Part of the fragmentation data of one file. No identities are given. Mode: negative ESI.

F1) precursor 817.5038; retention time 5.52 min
mass | I(rel)
---: | ---:
202.0788 | 5
366.2505 | 6
384.2615 | 23
414.2717 | 7
680.4713 | 13
710.4826 | 73
711.4852 | 8
754.5087 | 36
817.5048 | 100

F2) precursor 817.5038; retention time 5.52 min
mass | I(rel)
---: | ---:
202.0788 | 9
384.2614 | 28
414.2715 | 9
680.4714 | 15
710.4826 | 87
711.4852 | 10
754.5084 | 38
817.5058 | 100

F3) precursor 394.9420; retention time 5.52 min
mass | I(rel)
---: | ---:
126.9051 | 15
202.0788 | 5
267.0299 | 28
394.9422 | 100

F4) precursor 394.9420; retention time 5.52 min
mass | I(rel)
---: | ---:
126.9051 | 17
267.0300 | 30
394.9423 | 100

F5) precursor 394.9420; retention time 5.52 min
mass | I(rel)
---: | ---:
126.9051 | 16
267.0299 | 28
394.9421 | 100

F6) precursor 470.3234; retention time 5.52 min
mass | I(rel)
---: | ---:
470.3235 | 100

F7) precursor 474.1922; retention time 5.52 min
mass | I(rel)
---: | ---:
474.1922 | 100

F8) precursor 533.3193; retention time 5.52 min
mass | I(rel)
---: | ---:
533.3193 | 100

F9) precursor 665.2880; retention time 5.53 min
mass | I(rel)
---: | ---:
665.2877 | 100

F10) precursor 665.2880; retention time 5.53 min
mass | I(rel)
---: | ---:
148.0405 | 10
175.0276 | 79
176.0352 | 61
420.1529 | 10
596.2166 | 100
597.2094 | 14

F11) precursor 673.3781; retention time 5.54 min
mass | I(rel)
---: | ---:
673.3784 | 100

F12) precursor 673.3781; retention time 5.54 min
mass | I(rel)
---: | ---:
202.0788 | 26
610.3822 | 100

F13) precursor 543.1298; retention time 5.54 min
mass | I(rel)
---: | ---:
543.1299 | 100

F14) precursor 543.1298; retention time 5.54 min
mass | I(rel)
---: | ---:
511.1032 | 100
543.1304 | 21

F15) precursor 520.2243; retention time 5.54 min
mass | I(rel)
---: | ---:
520.2243 | 100

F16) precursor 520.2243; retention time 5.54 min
mass | I(rel)
---: | ---:
407.1281 | 14
451.1544 | 100
520.2240 | 52

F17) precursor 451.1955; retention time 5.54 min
mass | I(rel)
---: | ---:
450.1921 | 100
451.1955 | 29

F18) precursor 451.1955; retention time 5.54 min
mass | I(rel)
---: | ---:
175.0275 | 88
176.0309 | 44
202.0788 | 9
205.0870 | 10
206.0903 | 8
381.1218 | 13
382.1248 | 49
451.1956 | 100

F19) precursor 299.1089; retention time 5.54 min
mass | I(rel)
---: | ---:
299.1089 | 100

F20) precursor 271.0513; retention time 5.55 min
mass | I(rel)
---: | ---:
269.0457 | 100

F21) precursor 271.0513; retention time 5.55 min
mass | I(rel)
---: | ---:
202.0788 | 3
271.0516 | 100

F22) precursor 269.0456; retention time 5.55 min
mass | I(rel)
---: | ---:
269.0458 | 100
269.1186 | 18

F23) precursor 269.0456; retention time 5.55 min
mass | I(rel)
---: | ---:
269.0458 | 100
269.1184 | 10

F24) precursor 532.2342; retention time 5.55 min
mass | I(rel)
---: | ---:
532.2342 | 100

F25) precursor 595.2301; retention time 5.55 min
mass | I(rel)
---: | ---:
595.2300 | 100

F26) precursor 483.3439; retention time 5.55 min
mass | I(rel)
---: | ---:
483.3438 | 100

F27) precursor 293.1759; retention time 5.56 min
mass | I(rel)
---: | ---:
293.1759 | 100

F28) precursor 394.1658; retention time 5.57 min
mass | I(rel)
---: | ---:
394.1658 | 100

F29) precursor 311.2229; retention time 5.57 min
mass | I(rel)
---: | ---:
311.2229 | 100

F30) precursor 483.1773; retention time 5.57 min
mass | I(rel)
---: | ---:
61.9884 | 100
439.3174 | 12

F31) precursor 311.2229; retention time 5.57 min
mass | I(rel)
---: | ---:
293.2122 | 10
311.2225 | 100

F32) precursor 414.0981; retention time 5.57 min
mass | I(rel)
---: | ---:
414.0981 | 100

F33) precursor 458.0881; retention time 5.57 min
mass | I(rel)
---: | ---:
458.0881 | 100

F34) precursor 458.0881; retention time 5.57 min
mass | I(rel)
---: | ---:
202.0788 | 7
396.0871 | 8
414.0981 | 100

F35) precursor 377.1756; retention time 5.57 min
mass | I(rel)
---: | ---:
377.1756 | 100

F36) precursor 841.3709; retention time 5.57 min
mass | I(rel)
---: | ---:
841.3705 | 100

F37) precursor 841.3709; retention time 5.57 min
mass | I(rel)
---: | ---:
122.0374 | 29
123.0454 | 9
175.0276 | 15
202.0788 | 9
319.0978 | 14
322.1199 | 10
334.1097 | 11
351.1108 | 49
377.1757 | 100
420.1815 | 16

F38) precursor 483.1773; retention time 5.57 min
mass | I(rel)
---: | ---:
483.1773 | 100

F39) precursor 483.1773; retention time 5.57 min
mass | I(rel)
---: | ---:
61.9884 | 100
202.0788 | 40
396.1406 | 46

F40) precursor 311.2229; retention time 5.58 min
mass | I(rel)
---: | ---:
293.2124 | 12
311.2227 | 100

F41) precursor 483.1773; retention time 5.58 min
mass | I(rel)
---: | ---:
61.9885 | 100
202.0788 | 9
439.3180 | 9

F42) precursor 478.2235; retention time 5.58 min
mass | I(rel)
---: | ---:
478.2235 | 100

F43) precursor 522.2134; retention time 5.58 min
mass | I(rel)
---: | ---:
522.2132 | 100

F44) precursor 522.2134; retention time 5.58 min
mass | I(rel)
---: | ---:
325.1075 | 64
391.1413 | 40
409.1520 | 100
453.1405 | 34
522.2097 | 56

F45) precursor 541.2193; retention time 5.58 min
mass | I(rel)
---: | ---:
541.2193 | 100

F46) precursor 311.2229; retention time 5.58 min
mass | I(rel)
---: | ---:
202.0788 | 17
311.2226 | 100

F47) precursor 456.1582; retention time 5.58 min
mass | I(rel)
---: | ---:
456.1583 | 100

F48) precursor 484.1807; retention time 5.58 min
mass | I(rel)
---: | ---:
483.1773 | 100
484.1806 | 28

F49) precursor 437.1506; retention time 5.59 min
mass | I(rel)
---: | ---:
437.1506 | 100

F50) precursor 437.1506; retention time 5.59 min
mass | I(rel)
---: | ---:
437.1514 | 100

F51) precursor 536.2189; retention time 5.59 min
mass | I(rel)
---: | ---:
536.2189 | 100

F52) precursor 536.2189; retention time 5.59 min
mass | I(rel)
---: | ---:
202.0788 | 10
251.2016 | 24
392.1010 | 8
460.1644 | 10
461.1749 | 7
476.2778 | 43
504.1926 | 73
536.2142 | 100

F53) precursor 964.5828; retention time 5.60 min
mass | I(rel)
---: | ---:
297.2187 | 9
327.2404 | 10
369.2506 | 12
382.2458 | 9
396.2611 | 8
426.2723 | 18
694.4872 | 8
724.4979 | 32
754.5085 | 31
798.5333 | 10
844.5405 | 27
888.5665 | 21
918.5772 | 100
919.5814 | 13

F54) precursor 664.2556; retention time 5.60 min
mass | I(rel)
---: | ---:
664.2557 | 100

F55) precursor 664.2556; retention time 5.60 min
mass | I(rel)
---: | ---:
123.0450 | 5
147.0324 | 7
175.0273 | 100
176.0337 | 5
240.0424 | 3
253.0863 | 3
267.1020 | 3
295.0972 | 7
297.1131 | 3
361.0701 | 3
419.1493 | 80
420.1521 | 4
595.1843 | 30
664.2543 | 34

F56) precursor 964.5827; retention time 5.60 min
mass | I(rel)
---: | ---:
964.5829 | 100

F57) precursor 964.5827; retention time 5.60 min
mass | I(rel)
---: | ---:
202.0788 | 10
327.2405 | 8
369.2506 | 11
382.2458 | 8
384.2613 | 7
396.2621 | 7
426.2723 | 16
724.4981 | 26
754.5083 | 25
798.5364 | 8
844.5409 | 23
888.5663 | 20
918.5773 | 100
919.5803 | 12

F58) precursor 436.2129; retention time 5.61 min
mass | I(rel)
---: | ---:
436.2129 | 100

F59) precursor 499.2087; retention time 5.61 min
mass | I(rel)
---: | ---:
499.2087 | 100

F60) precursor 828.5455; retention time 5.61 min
mass | I(rel)
---: | ---:
828.5457 | 100
